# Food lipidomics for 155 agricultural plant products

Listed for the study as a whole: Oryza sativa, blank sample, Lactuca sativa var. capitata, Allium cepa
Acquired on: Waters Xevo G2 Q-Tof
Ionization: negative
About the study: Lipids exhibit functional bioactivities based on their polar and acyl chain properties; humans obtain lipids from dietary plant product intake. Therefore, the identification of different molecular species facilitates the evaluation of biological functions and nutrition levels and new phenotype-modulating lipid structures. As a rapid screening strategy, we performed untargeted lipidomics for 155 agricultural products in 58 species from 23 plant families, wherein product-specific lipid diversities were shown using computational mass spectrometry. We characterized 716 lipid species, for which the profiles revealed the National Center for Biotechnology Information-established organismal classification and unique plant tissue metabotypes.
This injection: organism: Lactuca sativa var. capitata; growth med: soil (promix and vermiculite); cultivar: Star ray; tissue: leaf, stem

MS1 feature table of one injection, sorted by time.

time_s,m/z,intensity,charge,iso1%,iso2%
550,138.021,1.6e2,-,-,-
550,791.414,2.4e2,-,-,-
550,951.506,2.2e2,-,-,-
551,160.839,2.2e2,-,-,-
551,134.039,2.1e2,-,-,-
551,144.885,3.2e2,-,-,-
551,697.473,3.2e2,-,-,-
551,938.527,2.6e2,-,-,-
551,112.989,1.6e2,-,-,-
552,937.537,6.2e2,-,-,-
552,756.445,2.9e2,-,-,-
552,320.718,2.5e2,-,-,-
552,673.468,1.5e2,-,-,-
552,144.881,4.5e2,-,-,-
552,201.959,3.4e2,-,-,-
552,670.448,2.7e2,-,-,-
553,939.534,3.1e2,-,-,-
553,127.054,1.7e2,-,-,-
553,181.935,2.7e2,-,-,-
553,123.061,2.4e2,-,-,-
553,187.945,1.9e2,-,-,-
554,197.810,3.4e2,-,-,-
554,830.715,5.6e2,-,-,-
554,691.429,2.5e2,-,-,-
554,698.487,1.7e2,-,-,-
554,952.513,1.8e2,-,-,-
554,106.041,3.2e2,-,-,-
554,1504.015,1.8e2,-,-,-
555,144.880,3.9e2,-,-,-
555,136.052,1.9e2,-,-,-
555,187.940,1.8e2,-,-,-
555,197.812,3.5e2,-,-,-
555,320.712,2.7e2,-,-,-
555,130.044,2.4e2,-,-,-
555,815.400,2.2e2,-,-,-
556,697.479,3.6e2,-,-,-
556,938.542,2.6e2,-,-,-
556,694.458,3.4e2,-,-,-
556,148.053,1.6e2,-,-,-
556,976.808,4.0e2,-,-,-
557,144.888,2.1e2,-,-,-
557,1505.050,1.5e2,-,-,-
557,937.524,4.2e2,-,-,-
557,113.001,2.1e2,-,-,-
557,195.806,1.8e2,-,-,-
558,645.664,2.7e2,-,-,-
558,789.392,1.8e2,-,-,-
558,669.453,7.0e2,-,-,-
558,142.883,2.6e2,-,-,-
558,674.479,1.6e2,-,-,-
558,485.282,1.6e2,-,-,-
559,696.464,4.8e2,-,-,-
559,976.823,2.9e2,-,-,-
559,127.050,2.6e2,-,-,-
559,734.464,1.9e2,-,-,-
559,146.967,2.1e2,-,-,-
559,144.883,3.7e2,-,-,-
560,1504.992,1.8e2,-,-,-
560,670.449,3.9e2,-,-,-
560,694.442,3.0e2,-,-,-
560,224.904,1.6e2,-,-,-
561,975.804,5.2e2,-,-,-
561,134.040,4.1e2,-,-,-
561,952.515,2.7e2,1,50,-
561,938.530,2.5e2,-,-,-
561,150.067,2.5e2,-,-,-
561,136.055,1.9e2,-,-,-
561,697.472,3.5e2,-,-,-
561,729.430,2.6e2,-,-,-
561,485.290,2.3e2,-,-,-
561,793.432,1.6e2,-,-,-
561,144.883,2.8e2,-,-,-
561,762.445,1.7e2,-,-,-
562,692.453,2.6e2,-,-,-
562,691.437,2.3e2,-,-,-
562,802.567,2.0e2,-,-,-
562,732.442,1.6e2,-,-,-
563,791.415,2.5e2,-,-,-
563,197.811,2.7e2,-,-,-
564,694.452,6.7e2,-,-,-
564,142.885,2.7e2,-,-,-
564,670.449,2.3e2,-,-,-
564,696.472,5.8e2,-,-,-
564,125.036,2.1e2,-,-,-
565,698.486,2.1e2,-,-,-
565,793.440,2.1e2,-,-,-
565,756.444,2.3e2,-,-,-
566,673.475,2.2e2,-,-,-
566,672.470,6.3e2,-,-,-
566,219.848,2.3e2,-,-,-
566,106.042,1.8e2,-,-,-
567,697.482,2.9e2,-,-,-
567,195.808,2.5e2,-,-,-
567,146.967,2.8e2,-,-,-
567,199.804,2.0e2,-,-,-
567,769.434,2.0e2,-,-,-
567,195.814,2.8e2,-,-,-
567,939.543,1.8e2,-,-,-
567,231.938,1.7e2,-,-,-
567,110.036,1.6e2,-,-,-
567,318.714,1.5e2,-,-,-
568,937.553,3.2e2,-,-,-
568,756.455,2.8e2,-,-,-
568,793.440,1.7e2,-,-,-
568,187.942,2.6e2,-,-,-
569,320.721,2.7e2,-,-,-
569,124.052,2.1e2,-,-,-
569,123.054,1.6e2,-,-,-
569,144.878,2.6e2,-,-,-
570,144.882,5.9e2,-,-,-
570,219.843,5.5e2,-,-,-
570,180.842,6.2e2,-,-,-
570,146.964,2.1e2,-,-,-
570,139.007,2.4e2,-,-,-
571,951.516,2.9e2,1,46,-
571,734.479,2.1e2,-,-,-
571,182.835,1.8e2,-,-,-
571,137.009,4.4e2,-,-,-
571,123.057,1.9e2,-,-,-
571,937.531,3.5e2,-,-,-
571,127.053,1.9e2,-,-,-
571,694.452,4.4e2,-,-,-
572,322.716,4.0e2,-,-,-
572,142.884,2.8e2,-,-,-
572,187.944,2.5e2,-,-,-
573,195.811,1.9e2,-,-,-
573,756.451,3.2e2,1,52,-
573,795.433,2.5e2,-,-,-
574,734.462,2.3e2,-,-,-
574,144.883,3.8e2,-,-,-
574,673.490,2.1e2,-,-,-
574,216.913,1.5e2,-,-,-
574,697.487,3.4e2,-,-,-
574,136.047,1.7e2,-,-,-
575,691.445,2.0e2,-,-,-
575,756.441,2.4e2,-,-,-
575,697.473,3.4e2,-,-,-
576,197.808,3.9e2,-,-,-
576,670.464,3.2e2,-,-,-
576,951.518,2.1e2,-,-,-
577,791.423,2.4e2,-,-,-
578,937.541,4.2e2,1,79,46
578,670.450,2.9e2,-,-,-
578,938.522,2.2e2,1,87,-
578,187.943,3.2e2,-,-,-
578,148.054,2.1e2,-,-,-
579,694.449,4.2e2,-,-,-
579,691.426,2.9e2,-,-,-
579,123.056,2.6e2,-,-,-
579,146.964,2.0e2,-,-,-
579,954.509,1.5e2,-,-,-
579,137.006,1.5e2,-,-,-
580,696.477,5.1e2,-,-,-
580,730.418,1.6e2,-,-,-
580,793.431,2.2e2,-,-,-
580,485.283,2.9e2,-,-,-
581,757.442,1.6e2,-,-,-
581,123.056,2.8e2,-,-,-
581,195.808,1.9e2,-,-,-
581,120.055,1.6e2,-,-,-
582,136.049,4.4e2,-,-,-
582,791.413,2.3e2,-,-,-
582,951.505,3.1e2,-,-,-
582,813.390,2.4e2,-,-,-
582,758.444,2.4e2,-,-,-
582,320.719,1.7e2,-,-,-
582,113.036,1.6e2,-,-,-
582,696.469,5.5e2,-,-,-
582,150.069,2.4e2,-,-,-
582,152.041,2.0e2,-,-,-
583,951.529,2.1e2,-,-,-
583,691.426,2.6e2,-,-,-
583,162.840,2.4e2,-,-,-
583,756.449,3.1e2,-,-,-
583,320.720,2.9e2,-,-,-
584,106.040,2.0e2,-,-,-
584,792.421,3.3e2,-,-,-
584,322.720,2.4e2,-,-,-
584,136.054,2.1e2,-,-,-
584,146.965,2.0e2,-,-,-
585,670.443,3.3e2,-,-,-
585,939.543,2.0e2,-,-,-
585,769.433,1.6e2,-,-,-
585,430.635,1.5e2,-,-,-
585,758.469,2.6e2,-,-,-
585,694.461,4.6e2,-,-,-
585,697.476,4.5e2,-,-,-
585,142.881,2.5e2,-,-,-
585,485.284,1.8e2,-,-,-
586,734.467,3.1e2,-,-,-
586,951.512,2.6e2,-,-,-
586,195.814,2.6e2,-,-,-
586,758.456,2.2e2,-,-,-
587,109.043,6.1e2,-,-,-
587,197.808,3.8e2,-,-,-
587,670.442,3.5e2,-,-,-
587,322.717,2.9e2,-,-,-
587,937.535,3.7e2,-,-,-
587,199.808,1.6e2,-,-,-
587,791.407,2.1e2,-,-,-
588,134.035,2.0e2,-,-,-
588,1002.848,7.0e2,-,-,-
588,697.477,4.6e2,-,-,-
588,144.882,3.4e2,-,-,-
588,142.884,2.8e2,-,-,-
588,815.407,1.5e2,-,-,-
589,734.479,1.7e2,-,-,-
589,1002.838,4.0e2,-,-,-
589,195.817,2.8e2,-,-,-
589,691.413,2.7e2,-,-,-
589,106.039,1.8e2,-,-,-
590,673.682,3.8e2,-,-,-
590,953.520,1.7e2,-,-,-
590,674.701,2.5e2,-,-,-
590,136.054,2.4e2,-,-,-
591,756.446,3.0e2,-,-,-
591,691.440,2.4e2,-,-,-
591,755.434,1.9e2,-,-,-
591,699.488,1.9e2,-,-,-
591,430.625,1.8e2,-,-,-
591,197.812,1.6e2,-,-,-
591,696.473,4.6e2,-,-,-
591,320.719,3.4e2,-,-,-
591,938.535,2.4e2,-,-,-
592,694.458,5.4e2,-,-,-
592,939.529,2.0e2,-,-,-
593,669.446,5.1e2,-,-,-
593,951.504,3.3e2,-,-,-
593,134.036,1.6e2,-,-,-
593,124.050,2.2e2,-,-,-
593,758.447,1.5e2,-,-,-
593,697.474,3.2e2,-,-,-
593,763.450,2.0e2,-,-,-
594,142.884,2.7e2,-,-,-
594,937.524,4.4e2,-,-,-
594,485.302,1.9e2,-,-,-
594,322.711,3.3e2,-,-,-
594,130.043,1.9e2,-,-,-
594,187.945,1.5e2,-,-,-
595,696.471,5.0e2,-,-,-
595,670.451,3.4e2,-,-,-
595,691.430,2.2e2,-,-,-
595,199.807,2.0e2,-,-,-
595,150.070,2.5e2,-,-,-
595,778.427,2.1e2,-,-,-
595,674.481,1.6e2,-,-,-
595,154.061,1.7e2,-,-,-
595,672.470,6.0e2,-,-,-
595,136.053,2.6e2,-,-,-
595,691.456,1.8e2,-,-,-
595,698.479,1.7e2,-,-,-
596,219.844,2.0e2,-,-,-
596,134.032,1.6e2,-,-,-
596,770.416,2.4e2,-,-,-
596,138.022,2.1e2,-,-,-
597,758.461,2.8e2,-,-,-
597,669.454,6.8e2,-,-,-
597,123.054,3.3e2,-,-,-
597,197.810,2.6e2,-,-,-
597,734.468,2.0e2,-,-,-
597,938.521,4.4e2,-,-,-
597,696.470,3.9e2,-,-,-
597,793.438,1.9e2,-,-,-
597,757.424,1.7e2,-,-,-
598,320.713,5.4e2,-,-,-
598,137.013,1.9e2,-,-,-
598,322.715,3.5e2,-,-,-
598,226.902,2.4e2,-,-,-
598,125.037,2.2e2,-,-,-
598,182.838,1.9e2,-,-,-
598,107.025,1.8e2,-,-,-
598,691.427,3.6e2,-,-,-
598,485.287,2.2e2,-,-,-
598,130.040,2.0e2,-,-,-
598,699.502,1.7e2,-,-,-
598,150.068,1.6e2,-,-,-
599,142.884,2.3e2,-,-,-
599,937.536,2.8e2,-,-,-
599,106.042,2.2e2,-,-,-
600,197.809,4.0e2,-,-,-
600,195.816,2.7e2,-,-,-
600,698.484,3.0e2,-,-,-
601,669.437,4.6e2,-,-,-
601,696.464,4.2e2,-,-,-
601,756.446,2.6e2,-,-,-
601,110.035,1.5e2,-,-,-
602,793.421,5.4e2,-,-,-
602,139.009,2.3e2,-,-,-
602,110.044,2.0e2,-,-,-
602,485.274,1.7e2,-,-,-
602,124.050,2.5e2,-,-,-
603,951.527,1.8e2,-,-,-
603,938.542,3.1e2,-,-,-
603,780.445,2.1e2,-,-,-
603,195.811,3.2e2,-,-,-
603,672.475,6.7e2,-,-,-
604,670.451,2.9e2,-,-,-
604,127.049,2.3e2,-,-,-
604,322.715,2.2e2,-,-,-
604,485.289,3.0e2,-,-,-
604,691.440,2.9e2,-,-,-
604,792.417,1.7e2,-,-,-
605,123.059,2.3e2,-,-,-
605,224.894,2.4e2,-,-,-
606,694.449,3.6e2,-,-,-
606,197.811,2.6e2,-,-,-
606,753.435,1.6e2,-,-,-
606,673.481,3.1e2,-,-,-
606,148.056,2.1e2,-,-,-
606,182.837,2.1e2,-,-,-
606,144.875,1.6e2,-,-,-
607,697.481,4.2e2,-,-,-
607,139.008,1.9e2,-,-,-
607,732.431,1.8e2,-,-,-
607,187.938,1.7e2,-,-,-
607,106.040,2.4e2,-,-,-
608,142.883,3.1e2,-,-,-
608,691.432,3.1e2,-,-,-
608,127.050,2.2e2,-,-,-
608,939.533,1.8e2,-,-,-
608,791.414,1.5e2,-,-,-
609,123.055,2.9e2,-,-,-
609,739.455,2.5e2,-,-,-
609,377.271,1.5e2,-,-,-
609,694.440,3.3e2,-,-,-
609,756.462,3.2e2,-,-,-
609,670.461,2.6e2,-,-,-
610,322.714,2.2e2,-,-,-
610,937.523,4.9e2,-,-,-
610,951.515,3.4e2,-,-,-
611,756.438,2.8e2,-,-,-
611,694.461,3.0e2,-,-,-
612,938.536,7.0e2,-,-,-
612,951.508,3.1e2,-,-,-
612,691.431,2.5e2,-,-,-
612,778.424,2.0e2,-,-,-
612,954.528,1.8e2,-,-,-
613,696.470,6.6e2,-,-,-
613,146.966,1.7e2,-,-,-
613,139.012,1.5e2,-,-,-
613,197.807,3.8e2,-,-,-
613,756.429,2.5e2,-,-,-
614,320.710,5.0e2,-,-,-
614,106.042,2.1e2,-,-,-
614,123.058,2.6e2,-,-,-
614,134.035,1.6e2,-,-,-
615,951.518,2.3e2,-,-,-
615,699.487,1.9e2,-,-,-
615,672.460,4.6e2,-,-,-
615,199.806,1.5e2,-,-,-
616,758.470,3.1e2,-,-,-
616,673.475,3.9e2,-,-,-
616,952.531,2.1e2,-,-,-
616,938.533,2.0e2,-,-,-
617,697.472,4.7e2,-,-,-
617,670.444,2.3e2,-,-,-
618,123.058,1.6e2,-,-,-
618,195.811,3.1e2,-,-,-
618,951.532,2.1e2,-,-,-
618,181.948,1.6e2,-,-,-
618,139.007,2.3e2,-,-,-
618,197.810,2.3e2,-,-,-
618,734.470,1.6e2,-,-,-
619,124.053,2.3e2,-,-,-
619,137.010,1.9e2,-,-,-
619,763.467,1.8e2,-,-,-
619,142.880,1.6e2,-,-,-
619,124.049,2.0e2,-,-,-
619,320.716,2.6e2,-,-,-
620,756.450,3.0e2,-,-,-
620,951.508,2.0e2,-,-,-
620,791.414,2.3e2,-,-,-
620,144.884,4.2e2,-,-,-
620,729.417,1.9e2,-,-,-
620,694.451,4.1e2,-,-,-
620,150.065,1.6e2,-,-,-
621,769.410,2.3e2,-,-,-
621,127.051,2.1e2,-,-,-
621,219.845,1.7e2,-,-,-
621,123.056,4.4e2,-,-,-
621,699.487,3.2e2,-,-,-
621,670.460,2.5e2,-,-,-
621,951.524,1.8e2,1,90,-
621,937.533,4.7e2,-,-,-
621,691.433,3.3e2,-,-,-
622,693.447,6.7e2,-,-,-
622,938.532,3.5e2,-,-,-
623,939.518,1.7e2,-,-,-
623,144.885,3.1e2,-,-,-
623,694.463,6.6e2,-,-,-
624,124.049,2.0e2,-,-,-
624,139.011,1.8e2,-,-,-
624,756.438,2.8e2,-,-,-
624,195.814,2.3e2,-,-,-
624,485.286,3.7e2,-,-,-
624,697.483,3.6e2,-,-,-
625,734.464,3.0e2,-,-,-
625,939.540,2.2e2,-,-,-
625,148.051,2.0e2,-,-,-
625,672.473,6.1e2,-,-,-
